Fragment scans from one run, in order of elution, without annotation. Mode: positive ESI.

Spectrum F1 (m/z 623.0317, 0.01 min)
#m/z;int
540.0034;100
623.0302;74
477.9900;34
558.0151;32
393.9692;28
475.9883;25
455.9849;19
415.9711;17
331.9538;13
351.9607;12
413.9765;12
541.0101;11
329.9557;10
457.9800;9
311.9444;6
371.9699;6
290.9236;6
395.9730;6
289.9430;5
349.9634;5
559.0175;5
269.9420;4

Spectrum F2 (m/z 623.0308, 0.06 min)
#m/z;int
623.0317;100
540.0078;81
393.9696;24
558.0185;24
477.9960;18
455.9878;11
475.9951;11
602.0154;11
493.9997;8

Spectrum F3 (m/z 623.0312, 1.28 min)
#m/z;int
623.0280;100
540.0073;91
477.9891;26
393.9673;24
475.9910;22
558.0175;19
541.0046;18
455.9949;13
413.9777;13
351.9595;11
289.9466;11
415.9789;10
478.9901;8
331.9533;6
411.9800;6
395.9711;5
290.0056;5
265.9471;5
349.9688;5
496.0013;5
391.9708;4
311.9672;4

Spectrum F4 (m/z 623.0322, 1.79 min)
#m/z;int
540.0070;100
623.0306;83
475.9939;30
477.9842;29
558.0142;27
541.0099;20
393.9669;14
455.9836;13
413.9783;12
351.9650;12
331.9557;10
125.9866;7
269.9262;7
307.9568;7
478.9865;7
367.1537;6
557.9684;6
458.0220;6
271.9365;6
391.9690;6
415.9684;6
454.1655;6

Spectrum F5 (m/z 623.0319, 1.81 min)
#m/z;int
623.0299;100
540.0029;74
477.9853;48
558.0168;32
475.9918;30
455.9908;20
413.9852;20
393.9671;12
456.9854;11
416.0001;11
457.9714;10
291.9380;10
416.9556;8
373.9572;8
541.0052;8
331.9632;8
267.9366;7
353.9464;7
559.0220;7
352.9525;6
602.0178;6
188.9835;6

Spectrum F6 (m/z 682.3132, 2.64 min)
#m/z;int
682.3120;100
679.3015;22
644.9570;18
676.6768;12
598.1762;11
680.3075;11
680.3479;11
610.8909;11
575.1833;10
646.4594;10
672.8508;10
431.1969;10
121.0414;9
360.1422;9
502.1765;9
470.7454;9
560.2449;9
591.2625;9
267.1041;9
398.1661;9
343.2156;9
674.2817;9

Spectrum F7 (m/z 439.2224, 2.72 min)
#m/z;int
354.1700;100
215.1372;85
110.0737;44
143.1197;39
354.6744;38
199.1056;30
129.0995;27
267.1086;26
101.0680;22
356.1487;19
221.1018;19
187.1083;18
227.1045;18
352.1895;16
396.1534;15
111.0740;14
240.1347;14
424.1566;14
218.1511;13
249.1031;13
378.1386;13
203.0984;13

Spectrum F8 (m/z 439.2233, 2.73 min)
#m/z;int
215.1387;100
354.1732;61
110.0708;56
396.1485;48
143.1169;43
267.1120;31
356.1470;30
424.1512;30
227.1044;23
201.1234;22
354.6757;20
353.1994;18
171.1110;18
199.1059;16
350.1444;15
355.1655;15
136.0745;14
331.1670;14
352.1979;13
111.0722;13
203.0986;12
239.1134;12

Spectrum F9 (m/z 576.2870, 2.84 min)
#m/z;int
576.2872;100
348.1647;32
229.1536;18
574.3048;12
110.0712;9
215.1369;9
129.1021;8
187.1079;8
300.1166;8
573.3464;7
245.0785;7
573.7901;6
203.1012;6
244.0902;6
240.1330;6
498.7103;6
567.9146;6
136.0759;6
240.1006;6
484.2432;6
557.2941;6
418.2501;6

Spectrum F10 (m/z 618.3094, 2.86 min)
#m/z;int
330.1289;100
215.1015;55
229.1161;44
201.1233;39
187.1106;34
241.0812;28
269.1253;27
314.1344;25
539.9974;24
477.9956;22
129.1025;21
286.1362;20
289.1869;20
215.1342;20
256.0966;19
558.0082;19
199.1092;19
166.0544;18
342.1384;18
327.1620;18
373.1757;18
351.9548;18

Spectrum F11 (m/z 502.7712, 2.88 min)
#m/z;int
313.1829;100
118.0860;93
215.1405;93
189.1222;79
299.1705;79
399.7038;76
101.0714;75
173.0914;71
157.1335;62
408.7073;60
129.1015;60
474.2477;57
421.2223;56
344.1870;54
86.0974;53
444.2215;46
371.1912;41
426.2248;41
132.1016;41
143.1192;41
185.1307;41
212.1021;40

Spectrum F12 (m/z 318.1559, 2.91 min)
#m/z;int
129.1013;100
240.1320;22
171.0725;22
84.0787;19
154.0512;17
136.0753;16
286.1532;15
217.0844;14
120.0821;11
300.0977;10
139.0904;9
170.0863;9
155.0563;9
110.0692;9
272.1336;8
225.0754;8
126.0518;8
199.0874;8
255.1123;8
247.0629;8
244.8472;7
285.1560;7

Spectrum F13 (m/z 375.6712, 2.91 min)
#m/z;int
129.1019;100
215.1391;37
263.1405;27
185.0562;27
201.1237;22
258.1501;17
171.0782;17
260.1961;16
303.0535;13
241.1563;13
172.1132;13
147.1109;13
231.1494;13
136.0750;12
315.7150;12
229.1569;12
243.1604;12
251.1546;12
215.1022;11
240.1378;11
353.2177;11
359.1266;11

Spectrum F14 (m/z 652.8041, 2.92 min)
#m/z;int
652.8037;100
86.0969;21
129.1047;19
203.1007;19
229.1154;16
243.1339;13
464.6989;12
277.1233;12
211.1408;12
569.6359;11
441.2277;10
372.1214;10
531.1342;9
634.7844;9
544.2381;9
580.7861;9
132.1005;9
201.1198;9
481.7796;9
650.7848;8
411.2212;8
647.9156;8

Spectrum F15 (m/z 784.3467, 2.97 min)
#m/z;int
669.2797;100
129.1024;27
325.1839;25
652.2602;25
212.1056;24
670.2835;23
229.1501;21
782.4349;21
423.2303;19
297.1885;18
781.4310;17
556.1985;16
267.1118;15
414.2351;15
213.1125;15
452.2596;14
671.2789;14
353.1815;13
667.8641;13
530.2260;13
413.1660;13
244.1372;13

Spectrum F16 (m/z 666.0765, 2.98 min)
#m/z;int
360.1905;100
569.0287;98
666.0750;86
230.1098;73
552.0040;60
545.0107;55
576.0215;48
664.2809;47
215.1371;45
552.2659;45
554.2472;44
263.1341;42
544.7742;42
663.3159;41
661.3087;40
656.6401;39
663.2872;39
645.3185;38
656.3165;36
663.3527;36
651.3475;34
646.2779;33

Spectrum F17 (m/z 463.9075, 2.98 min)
#m/z;int
215.1382;100
120.0795;51
129.1005;50
110.0703;49
136.0762;37
454.2361;36
201.1243;35
187.1090;25
216.1056;21
267.1158;21
354.1772;21
216.1329;20
227.1047;20
334.1986;19
200.1039;19
349.1519;18
378.1364;18
209.0952;18
132.1000;16
183.1424;16
243.1387;15
336.1677;15

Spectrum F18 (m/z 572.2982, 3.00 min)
#m/z;int
229.1554;100
507.2654;67
291.1454;66
465.2244;60
464.7155;58
203.1008;54
442.2254;48
231.0940;48
416.1920;40
456.2100;37
185.0913;36
216.1337;26
416.6956;25
129.1026;25
313.1857;25
183.1471;25
215.1383;25
507.7565;25
187.1056;23
230.1139;22
201.1232;22
245.0740;21

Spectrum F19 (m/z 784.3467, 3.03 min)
#m/z;int
669.2808;100
670.2878;45
212.1079;34
556.1984;33
325.1872;29
652.2593;23
653.2657;23
539.1685;23
110.0720;22
557.1903;21
229.1220;21
501.1995;20
440.2364;20
781.8484;19
184.1107;19
784.3371;18
231.0665;17
204.0872;17
767.3063;15
244.0966;14
244.1701;14
622.1669;14

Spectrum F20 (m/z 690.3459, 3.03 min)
#m/z;int
435.1949;100
436.1953;30
251.1039;29
185.1307;25
437.1919;23
215.1350;22
185.0936;22
399.1754;22
690.3492;21
506.2331;19
233.0962;19
298.1396;19
358.1635;17
229.1546;17
652.2641;17
688.3776;16
219.1377;16
268.1302;16
286.1400;14
157.1321;14
166.0851;13
167.0827;13

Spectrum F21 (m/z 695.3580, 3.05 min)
#m/z;int
695.3559;100
215.1392;23
481.2095;13
692.3458;11
693.3101;11
435.1909;10
693.2767;9
110.0708;8
693.3948;8
667.3438;8
216.0978;8
692.2937;8
383.2293;7
588.7919;7
688.3279;7
688.9370;7
216.1462;7
588.2946;6
604.2972;6
437.1790;6
391.1932;6
675.3250;6

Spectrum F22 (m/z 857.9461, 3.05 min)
#m/z;int
857.9438;100
855.3895;13
856.4285;11
616.3300;9
792.8890;9
675.3602;9
855.4496;9
856.3499;8
204.0904;8
459.3056;7
854.3641;7
187.1054;7
595.3165;7
315.1721;6
820.2455;6
292.0951;6
760.7984;6
425.1914;6
848.3850;5
671.2081;5
831.3724;5
651.1865;5

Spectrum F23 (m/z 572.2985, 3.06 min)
#m/z;int
464.7198;100
231.0964;98
203.1024;92
507.2628;79
442.2242;74
229.1548;69
456.2078;60
543.2783;47
129.1028;39
465.2258;39
216.1331;36
416.1939;32
337.6856;30
490.2824;29
313.1862;29
521.2675;28
338.1937;25
507.7690;25
572.2905;22
525.2673;20
456.7088;20
407.6916;19

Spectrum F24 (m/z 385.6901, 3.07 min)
#m/z;int
136.0753;100
201.1225;55
229.1567;49
173.1279;42
147.1134;36
129.1015;31
278.1544;27
189.0874;27
110.0707;27
251.1034;26
279.0955;25
215.1376;24
120.0824;23
217.0770;22
130.0837;21
137.0786;20
260.1410;20
271.1479;18
292.1666;18
310.1779;17
102.0545;17
169.1000;17

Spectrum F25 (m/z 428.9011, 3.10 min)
#m/z;int
215.1398;100
201.1225;87
229.1546;50
129.1019;38
229.1150;37
110.0703;23
384.1507;20
187.1442;19
231.1654;18
203.1008;16
216.0944;16
243.1290;15
185.1261;15
202.1252;14
322.1735;14
181.0618;14
359.2326;14
156.1036;13
183.1113;13
197.1350;13
143.1171;12
217.1218;12

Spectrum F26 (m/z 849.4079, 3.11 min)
#m/z;int
849.4058;100
348.1660;16
502.2448;15
807.9910;9
229.1527;7
204.0845;6
639.3043;5
846.3957;5
847.4063;5
560.2523;5
138.0526;5
503.2525;4
661.2969;4
290.1620;4
274.0925;4
290.1938;4
728.3265;4
263.1305;4
217.0871;4
238.1585;4
362.1486;4
310.1529;4

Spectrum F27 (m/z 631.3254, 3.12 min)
#m/z;int
215.1387;100
631.3217;55
132.1031;16
629.3372;15
229.1566;14
216.1460;13
629.7856;13
306.1680;13
460.1808;12
172.0662;12
515.2507;12
501.7445;12
199.0715;11
370.1848;11
338.1364;11
354.1612;11
483.2143;11
231.1636;11
502.2318;10
353.1730;10
572.2832;10
187.1015;10

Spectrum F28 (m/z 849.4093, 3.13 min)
#m/z;int
849.4072;100
502.2447;15
348.1670;13
661.2916;7
807.9941;6
503.2597;5
204.0820;4
560.2402;4
639.3132;4
809.0086;3
832.3901;3
327.1416;3
349.1926;3
314.1355;3
650.3655;3
138.0516;3
781.3103;3
235.1210;3
808.0422;3
800.3151;3
343.1638;3
349.1714;3

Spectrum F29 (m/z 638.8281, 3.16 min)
#m/z;int
414.2300;100
638.8350;51
215.1407;48
499.2762;41
136.0746;39
636.2955;35
115.0875;31
389.7083;29
216.1388;28
464.2455;26
365.1755;26
226.1236;24
203.1012;24
630.3095;24
230.1101;22
382.2141;22
526.3030;22
578.2949;21
225.1186;20
509.2579;18
400.2205;18
636.7935;18

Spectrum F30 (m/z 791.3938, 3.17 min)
#m/z;int
435.1896;100
286.1730;38
357.2092;29
791.3891;25
436.1983;21
789.3950;16
268.1258;16
506.2280;14
243.1154;10
426.2424;9
251.1034;9
429.2150;8
789.3248;8
660.2722;8
788.4080;8
204.0833;8
455.2545;8
457.2551;8
659.7489;8
157.0934;7
554.2927;7
776.3483;7

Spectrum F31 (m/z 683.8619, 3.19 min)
#m/z;int
683.8571;100
229.1556;12
675.3561;9
387.2266;8
682.3231;8
243.1364;8
674.3208;8
676.3650;7
644.9688;7
674.3772;7
665.2982;7
203.1036;7
680.8223;6
681.2733;6
230.1142;6
428.1806;6
129.1013;6
681.3180;6
286.1729;6
571.3140;6
281.1472;5
424.2127;5

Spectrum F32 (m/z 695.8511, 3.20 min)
#m/z;int
357.1794;100
244.0931;99
695.8557;92
215.1389;62
514.2537;50
216.0957;48
497.2346;43
674.8485;39
686.8431;29
693.3601;29
358.1711;27
613.3259;26
129.1004;25
136.0757;24
630.3611;24
186.0735;23
374.2021;23
245.0958;22
567.2779;22
353.1775;21
564.2463;20
674.3398;20

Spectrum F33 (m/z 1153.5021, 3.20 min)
#m/z;int
1153.5007;100
989.4159;6
860.3703;4
366.1378;3
682.2757;3
186.0752;3
261.1471;3
988.3981;3
126.0595;3
1137.7759;3
367.1290;3
849.4102;3
572.2870;3
731.3276;2
372.2605;2
381.2362;2
462.1867;2
533.3389;2
939.4404;2
1151.7090;2
669.3508;2
728.3520;2

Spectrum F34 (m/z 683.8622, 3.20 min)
#m/z;int
683.8595;100
483.2211;19
674.3672;15
229.1541;9
165.0549;8
681.3351;8
215.1443;7
187.1071;7
230.1081;7
129.1031;7
286.1740;6
676.3018;6
345.1404;6
231.1107;6
438.2365;6
542.4617;6
618.8245;6
363.1989;6
166.0842;5
554.2969;5
630.6371;5
470.2913;5

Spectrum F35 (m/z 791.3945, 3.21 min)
#m/z;int
435.1891;100
791.3944;28
286.1740;26
436.1959;23
357.2106;20
506.2258;17
437.1890;12
251.1047;11
417.1780;11
286.1389;9
173.0928;7
619.3174;7
789.4170;7
227.1143;6
507.2346;6
788.3764;5
268.1361;4
243.1315;4
773.3943;4
185.0914;4
116.0696;4
488.2147;4

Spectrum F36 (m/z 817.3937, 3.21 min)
#m/z;int
403.1778;100
817.4022;37
813.3719;32
401.1959;31
415.2052;28
284.1255;25
302.1323;23
815.4095;20
298.1437;19
414.1607;16
227.1053;15
728.3485;14
814.3870;14
516.2548;14
231.0903;13
404.1839;13
215.1336;13
192.1120;13
385.1729;12
383.2251;12
765.3539;12
441.2213;12

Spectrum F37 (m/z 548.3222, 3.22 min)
#m/z;int
199.1797;100
227.1752;77
201.1210;61
203.1041;45
86.0947;43
244.1671;36
231.1034;35
200.1827;32
302.1373;29
435.2377;28
539.3060;28
173.1303;27
325.1946;27
528.2975;26
396.2271;26
187.1448;25
286.1433;24
173.0920;24
329.2184;21
539.8185;20
110.0720;19
228.1734;19

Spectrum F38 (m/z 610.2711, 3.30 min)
#m/z;int
316.1118;100
608.2997;52
451.1818;49
295.1674;43
136.0768;35
215.1392;32
479.1711;29
251.1030;28
201.0902;28
229.1534;26
173.0866;24
279.0966;22
229.1204;20
203.1225;16
296.1743;15
605.7907;15
225.1227;15
561.2691;14
129.1016;13
216.1456;13
480.1920;13
187.1073;13

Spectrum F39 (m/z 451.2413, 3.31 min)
#m/z;int
173.1266;100
448.7661;62
387.1857;60
203.1022;54
159.0921;51
120.0789;47
129.1041;39
449.2629;36
201.1204;32
272.1240;28
116.0735;28
392.2211;25
157.1367;24
383.2042;19
241.1317;18
417.2467;17
221.1333;17
86.0992;17
244.1330;17
174.1309;17
226.1504;17
428.2175;16

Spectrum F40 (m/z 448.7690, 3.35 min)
#m/z;int
448.7686;100
392.2251;45
173.1286;22
201.1206;22
159.0797;14
229.1239;14
187.1098;13
159.0915;13
129.1004;12
302.1739;12
209.0917;12
187.1433;11
120.0794;11
185.0910;11
188.0754;10
116.0684;10
197.1279;10
171.1116;10
243.1317;10
313.1505;10
132.1006;9
150.0549;9

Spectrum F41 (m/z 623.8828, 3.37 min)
#m/z;int
622.0281;100
623.8760;14
156.0776;6
621.3312;3
215.1362;3
263.1366;3
622.1065;3
116.0704;3
622.3069;3
326.1425;2
201.1226;2
361.1701;2
374.2106;2
287.1228;2
621.2360;2
456.2564;2
246.1456;2
230.1101;2
211.1414;2
602.2748;2
330.1796;2
472.2731;2

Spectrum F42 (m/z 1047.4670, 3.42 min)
#m/z;int
1047.4625;100
366.1363;5
204.0917;5
812.3868;4
675.2867;4
267.1356;4
530.8061;4
1031.4312;4
536.2667;3
916.3753;3
1044.5055;3
274.0868;3
543.2794;3
654.7656;3
912.4237;3
1032.8674;3
956.1625;3
413.2895;3
417.2503;3
151.1202;3
230.1164;3
416.2535;3

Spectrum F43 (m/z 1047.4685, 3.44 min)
#m/z;int
1047.4675;100
1044.5269;13
1045.5476;12
204.0850;8
647.2946;6
1042.4871;5
98.1041;5
258.1589;5
831.4191;4
493.2143;4
367.1644;4
264.1372;4
317.1788;4
728.8439;4
646.8400;4
686.3682;4
244.1654;4
632.3563;4
787.3420;4
196.0654;4
999.3676;4
565.2314;4

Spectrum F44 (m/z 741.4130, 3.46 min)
#m/z;int
741.4136;100
610.3179;33
400.2121;16
398.1691;16
511.2512;15
582.3259;13
628.3253;11
497.2366;11
326.1674;9
86.0964;9
483.2489;9
346.1334;8
611.3240;8
341.2214;8
227.0989;8
183.1492;8
739.3037;7
739.4072;6
216.1369;6
312.1460;6
102.0583;6
739.4943;6

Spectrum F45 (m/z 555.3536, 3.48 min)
#m/z;int
555.3550;100
325.1485;25
229.1556;17
297.1549;16
218.1506;11
326.1463;9
438.2426;8
215.1423;8
129.1031;7
229.1198;7
136.0768;6
166.0859;6
410.2419;6
371.2281;5
132.1031;5
120.0850;5
298.1499;5
284.1192;4
195.0765;4
127.0860;4
277.1129;4
116.0682;4

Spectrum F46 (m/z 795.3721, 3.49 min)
#m/z;int
580.2798;100
515.2278;48
795.3680;43
581.2775;34
300.1443;28
384.1880;26
169.1000;23
777.3835;21
463.2036;19
660.2805;17
188.0996;16
465.2032;14
518.2245;14
216.0974;14
497.2205;13
136.0795;13
295.1068;13
661.3004;12
281.1568;12
171.0743;12
514.2648;12
215.1413;11

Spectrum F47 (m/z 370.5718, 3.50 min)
#m/z;int
355.2811;100
284.1253;96
270.1909;48
129.1011;43
155.0829;42
242.1992;41
300.1590;29
86.0977;27
218.1489;25
356.2831;23
225.1736;23
187.0707;20
256.1231;18
173.0919;17
338.2540;17
271.2025;15
157.1046;14
137.0762;13
337.2644;13
366.2439;13
132.1017;13
181.0977;12

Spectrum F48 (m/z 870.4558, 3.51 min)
#m/z;int
628.3239;100
870.4522;70
629.3297;42
497.2338;37
739.3566;36
398.1675;31
640.2918;30
740.3728;21
213.0855;16
229.1547;16
511.2499;16
721.3502;14
622.2764;13
399.1631;11
611.2950;11
630.3420;11
287.1434;10
722.3322;10
868.3756;9
270.1073;8
480.2172;8
132.1073;7

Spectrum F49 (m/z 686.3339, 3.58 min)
#m/z;int
229.1537;100
588.3023;46
680.3467;43
684.3700;37
458.2244;35
679.8586;32
686.3285;30
215.1394;26
345.1412;26
440.2135;26
202.0805;23
423.2293;23
136.0744;22
303.1323;22
386.1663;20
318.1721;19
295.1085;19
491.2517;19
679.8973;19
327.1280;19
684.3246;19
674.6630;17

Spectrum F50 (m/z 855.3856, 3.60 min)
#m/z;int
855.3861;100
742.3484;44
741.3566;44
531.2054;40
368.1457;31
736.3391;29
239.1038;18
764.8347;17
765.3432;16
503.2451;15
293.1092;14
736.8414;13
853.4251;12
350.1287;11
182.0823;10
532.2181;10
136.0740;9
737.3506;9
765.8546;9
533.7421;9
672.3096;8
644.2744;8

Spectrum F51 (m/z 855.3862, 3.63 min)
#m/z;int
855.3824;100
531.2157;33
182.0789;25
736.3427;22
741.3485;20
851.4338;18
736.8265;17
368.1483;16
239.1062;15
742.3419;15
637.2270;14
853.5064;13
738.3271;12
576.2971;12
852.4366;12
482.2329;12
815.5385;11
670.0726;11
853.4611;11
803.7471;10
853.4184;10
737.3474;10

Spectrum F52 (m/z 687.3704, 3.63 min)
#m/z;int
588.3026;100
687.3774;49
197.1298;43
522.2975;41
491.2485;36
589.3046;34
227.1014;34
423.2185;28
201.1279;28
685.3715;27
215.1385;26
169.1319;21
120.0785;19
229.1142;16
203.1009;14
213.0835;14
86.0972;13
258.1507;13
684.3647;13
265.1594;13
314.1711;12
379.1219;12

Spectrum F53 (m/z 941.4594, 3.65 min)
#m/z;int
741.3514;100
941.4545;34
374.2082;28
531.2068;21
330.1579;20
695.3107;17
229.1544;16
742.3601;15
819.5218;15
366.1399;12
803.9864;12
197.0378;11
298.1733;11
703.3677;10
173.1379;10
476.2563;10
557.3013;9
201.1178;9
743.3563;9
585.3250;9
423.2492;8
484.2533;8

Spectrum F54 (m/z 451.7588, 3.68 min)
#m/z;int
173.1296;100
254.1603;68
120.0794;26
136.0752;23
386.1785;20
230.0798;19
86.0993;19
417.2378;17
373.2314;16
129.1027;16
174.1367;16
235.1102;15
351.7096;15
291.1289;14
277.1155;13
337.1558;13
170.0594;13
202.0852;13
325.1481;12
340.2137;12
83.0588;12
159.0927;11

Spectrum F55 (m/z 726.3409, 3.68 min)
#m/z;int
726.3394;100
185.1618;15
723.3911;10
294.1825;10
724.3925;9
724.0234;8
723.3346;8
500.2790;7
129.1010;7
150.0547;7
187.1109;6
717.8535;6
316.1168;6
159.0977;6
428.2485;6
423.2242;6
705.3013;5
229.1224;5
501.7516;5
394.1334;5
598.3298;5
723.0153;5

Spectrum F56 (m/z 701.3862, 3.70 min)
#m/z;int
701.3833;100
271.1430;15
254.0542;13
384.2191;12
698.3897;10
696.0497;9
227.1086;8
431.2535;8
502.7713;7
215.1420;7
495.2654;7
698.6776;7
143.1188;6
190.0938;6
130.0634;6
688.4907;6
603.2893;6
285.1525;6
277.1132;6
357.1749;6
116.0686;6
569.2880;5

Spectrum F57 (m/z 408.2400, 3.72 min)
#m/z;int
254.1618;100
373.2315;68
326.1686;43
401.2304;38
120.0788;25
201.1192;23
217.1354;22
136.0760;21
270.1548;20
104.0529;20
402.2288;20
205.1235;19
214.1904;19
238.1356;19
341.1781;18
245.1339;18
197.1631;17
211.1403;17
227.1006;17
263.1460;17
86.0993;16
367.2434;16

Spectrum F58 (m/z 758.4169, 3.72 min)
#m/z;int
187.1075;100
758.4134;29
288.1531;23
213.1574;22
756.7099;18
185.1658;16
665.3590;12
614.8554;12
401.2427;12
749.4088;11
558.3008;9
215.1396;9
666.3734;8
488.2323;7
665.8668;7
641.8414;7
756.3586;7
402.2368;7
615.3403;7
300.1973;6
244.1247;6
501.2804;5

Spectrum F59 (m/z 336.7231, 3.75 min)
#m/z;int
299.2172;100
327.2122;51
169.1081;33
197.1054;27
300.2224;25
282.1892;22
214.1293;21
132.1035;19
186.1341;15
326.2273;12
86.0965;12
127.0865;12
155.0798;10
112.0871;10
328.2225;10
215.1357;9
309.1982;8
231.1588;8
157.1091;8
169.1383;7
199.1768;6
311.1860;5

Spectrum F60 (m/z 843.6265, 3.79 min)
#m/z;int
843.6262;100
459.2455;29
572.2192;17
501.1825;14
643.2493;13
473.1830;9
573.2069;8
608.2520;7
509.1898;7
839.6354;7
315.1656;7
711.2889;7
815.6817;7
453.2708;6
514.2576;6
841.4004;6
229.1193;6
644.2648;6
758.1716;6
388.0947;6
753.7650;6
474.1947;5

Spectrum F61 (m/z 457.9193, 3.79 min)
#m/z;int
233.1484;100
227.1726;63
199.1801;53
215.1376;52
328.2217;48
187.1460;31
86.0966;23
243.1387;21
229.1561;20
159.0901;20
197.1242;17
129.0993;16
441.3052;14
303.2058;13
416.2867;13
268.1688;12
346.2325;11
395.2880;10
356.2150;10
340.1840;10
259.0922;10
282.0673;10

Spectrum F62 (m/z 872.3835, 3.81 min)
#m/z;int
872.3826;100
870.4076;14
844.3825;9
869.8683;7
870.1219;6
843.3641;6
843.6221;5
487.2358;5
843.8557;5
869.3908;5
870.6313;4
844.1240;4
861.1268;3
869.6012;3
643.2604;3
861.8691;3
861.3531;3
870.5122;2
688.3135;2
861.4255;2
861.7095;2
844.6298;2

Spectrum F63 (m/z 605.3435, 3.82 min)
#m/z;int
605.3420;100
603.3064;34
602.8007;28
129.1015;21
556.7847;17
599.6654;16
203.1368;15
603.8055;12
187.1442;12
226.1179;11
229.1523;11
86.0980;10
358.1855;9
215.1371;9
120.0851;9
136.0761;9
201.1184;8
544.2996;8
588.3645;8
600.3360;7
471.3242;7
594.7876;7

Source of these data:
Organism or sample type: Homo sapiens
Mass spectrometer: maXis
Study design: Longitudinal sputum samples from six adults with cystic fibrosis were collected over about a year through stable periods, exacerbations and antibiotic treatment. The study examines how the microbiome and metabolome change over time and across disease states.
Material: sputum
Method: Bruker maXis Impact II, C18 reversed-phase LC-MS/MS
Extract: ethyl acetate and methanol
Clinical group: cystic fibrosis
Dataset: Longitudinal CF Sputum Samples
Tags: Cystic Fibrosis
